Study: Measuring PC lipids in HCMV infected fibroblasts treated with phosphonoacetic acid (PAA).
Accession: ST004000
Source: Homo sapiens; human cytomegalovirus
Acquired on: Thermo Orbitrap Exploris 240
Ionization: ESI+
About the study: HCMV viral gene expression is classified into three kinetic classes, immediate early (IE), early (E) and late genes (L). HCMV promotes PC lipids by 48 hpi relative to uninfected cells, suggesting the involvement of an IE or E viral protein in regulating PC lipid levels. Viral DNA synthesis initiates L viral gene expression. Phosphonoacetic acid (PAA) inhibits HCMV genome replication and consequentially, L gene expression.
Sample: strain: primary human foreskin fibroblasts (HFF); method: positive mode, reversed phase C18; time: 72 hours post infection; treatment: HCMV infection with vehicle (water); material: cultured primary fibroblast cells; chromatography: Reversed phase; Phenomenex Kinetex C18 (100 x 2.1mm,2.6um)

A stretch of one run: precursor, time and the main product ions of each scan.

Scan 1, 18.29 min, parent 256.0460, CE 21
m/z (Th),intensity
256.0459,999
194.0092,582
125.1074,95
157.0794,73

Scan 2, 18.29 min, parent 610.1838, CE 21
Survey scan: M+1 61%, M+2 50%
m/z (Th),intensity
610.1834,999
355.0700,724
537.5342,210
299.0610,167
83.0664,116
138.8535,115
392.1855,104
82.8941,97
71.9061,91

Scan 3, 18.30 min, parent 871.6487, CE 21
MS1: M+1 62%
m/z (Th),intensity
209.2012,999
132.9873,150
185.9709,133
387.7211,133
732.5396,131
592.8996,122
669.8597,118

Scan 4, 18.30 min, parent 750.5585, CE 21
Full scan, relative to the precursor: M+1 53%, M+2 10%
m/z (Th),intensity
88.1120,999
750.5580,546
663.4537,14
607.3927,12

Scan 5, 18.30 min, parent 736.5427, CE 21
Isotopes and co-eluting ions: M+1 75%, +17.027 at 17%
m/z (Th),intensity
736.5427,999
663.4540,156
607.3900,154
551.3267,76
568.8219,33
405.1209,31
495.2675,30
628.3646,29

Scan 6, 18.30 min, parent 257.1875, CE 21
m/z (Th),intensity
257.1875,999
195.0116,26
196.0051,17
254.1594,9
138.9609,9
252.0457,9
173.8443,8
54.9014,8
73.0829,8

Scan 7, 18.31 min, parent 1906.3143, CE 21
m/z (Th),intensity
543.6524,999
624.7352,896
1431.2163,887
1031.3098,874
398.5812,784
600.9548,745
483.3888,730
255.2168,724

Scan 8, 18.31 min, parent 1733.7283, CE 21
m/z (Th),intensity
1144.9148,999
446.9741,954
1698.0559,947
904.4777,851
208.1534,849
459.3321,846
258.5298,830
467.1813,818
1350.1465,815
201.4022,760
219.5720,750

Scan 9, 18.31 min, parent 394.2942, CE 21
m/z (Th),intensity
209.1174,999
149.0235,392
281.1649,335
71.0855,334
104.1200,315
150.0270,305

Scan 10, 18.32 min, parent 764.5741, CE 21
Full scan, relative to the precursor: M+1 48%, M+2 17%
m/z (Th),intensity
102.1277,999
764.5741,394
607.3907,13
663.4518,10

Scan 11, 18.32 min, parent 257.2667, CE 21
m/z (Th),intensity
257.2669,999
195.0128,24
196.0059,16
202.0887,14
73.0841,9
243.0284,8
71.0921,8
198.8463,7

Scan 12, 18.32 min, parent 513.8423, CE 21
m/z (Th),intensity
408.7873,999
471.7946,756
401.0144,584
183.2266,556

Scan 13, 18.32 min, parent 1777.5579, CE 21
m/z (Th),intensity
847.0714,999
311.4574,965
1106.8864,952
1243.5753,920
1148.3201,894
1612.5919,871
176.5281,835
1058.4033,825
339.4886,796

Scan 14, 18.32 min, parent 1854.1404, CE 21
m/z (Th),intensity
202.0888,999
166.6483,585
216.1688,579
300.6309,575
329.7198,554
153.0279,546
349.4247,506
235.9895,497
786.9713,493
374.8450,463

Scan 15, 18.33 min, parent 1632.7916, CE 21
m/z (Th),intensity
1618.2701,999
747.8592,936
1434.3600,896
1197.0383,886
199.9173,828
157.9855,818
714.5022,799
328.9993,793
151.4824,767

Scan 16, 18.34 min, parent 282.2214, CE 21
m/z (Th),intensity
282.2218,999
118.8263,49
53.6908,46
52.2912,43
124.5217,42
52.4247,41
52.7664,40
75.7982,39
110.8140,38
124.6208,37
274.6891,36

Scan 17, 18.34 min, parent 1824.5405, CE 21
m/z (Th),intensity
648.0642,999
1277.1780,984
788.8824,869
792.9564,800
201.2584,712
279.7012,681
155.2125,679

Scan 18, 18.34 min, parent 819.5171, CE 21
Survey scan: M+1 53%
m/z (Th),intensity
156.1749,999
666.7980,826
588.6323,801
421.3192,703
102.0746,702
373.7752,677
223.2350,672
90.0975,656

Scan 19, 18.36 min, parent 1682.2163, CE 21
m/z (Th),intensity
178.2492,999
157.4733,988
1389.2574,862
281.7769,795
589.4536,785
151.0281,727
589.3008,713
291.6855,689
175.5963,680

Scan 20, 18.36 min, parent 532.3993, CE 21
m/z (Th),intensity
142.1226,999
309.9208,382
64.9773,362
264.2067,352
222.0000,340
140.1718,339
532.3970,339
338.8075,335
96.9324,292
180.8307,267

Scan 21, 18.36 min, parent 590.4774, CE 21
m/z (Th),intensity
102.1277,999
206.2436,188
360.2646,187
309.2464,167
442.8746,161
235.2336,152

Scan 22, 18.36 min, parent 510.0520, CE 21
m/z (Th),intensity
104.0907,999
361.7431,973
104.9111,888
76.9983,859

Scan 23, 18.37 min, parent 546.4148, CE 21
m/z (Th),intensity
156.1383,999
127.0813,453
96.1164,380
127.1560,375
69.9367,369
391.1061,362
83.1033,349

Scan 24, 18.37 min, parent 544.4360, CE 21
m/z (Th),intensity
227.0838,999
63.1867,642
184.8569,630
66.4239,571
93.5288,549
63.2825,545
137.7437,527

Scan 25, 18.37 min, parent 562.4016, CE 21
m/z (Th),intensity
88.1121,999
562.4012,264
554.5818,210
369.0106,194
92.9699,187
535.5201,183
309.6735,177
426.8549,172
91.0003,169

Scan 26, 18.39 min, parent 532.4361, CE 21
m/z (Th),intensity
142.1225,999
298.2831,386
71.0337,292
273.0595,280

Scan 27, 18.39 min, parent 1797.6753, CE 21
m/z (Th),intensity
1243.0836,999
833.1071,917
184.2316,878
269.1447,819
248.7742,798
379.8174,778
286.7048,735

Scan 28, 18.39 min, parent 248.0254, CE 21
m/z (Th),intensity
248.0255,999
174.9730,162
154.8787,49

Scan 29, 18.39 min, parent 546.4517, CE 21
m/z (Th),intensity
156.1384,999
477.0024,269
150.4159,263

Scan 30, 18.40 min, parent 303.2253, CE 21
m/z (Th),intensity
102.1277,999
237.8060,78
188.1479,72
113.0513,72
99.0364,72
55.0312,71
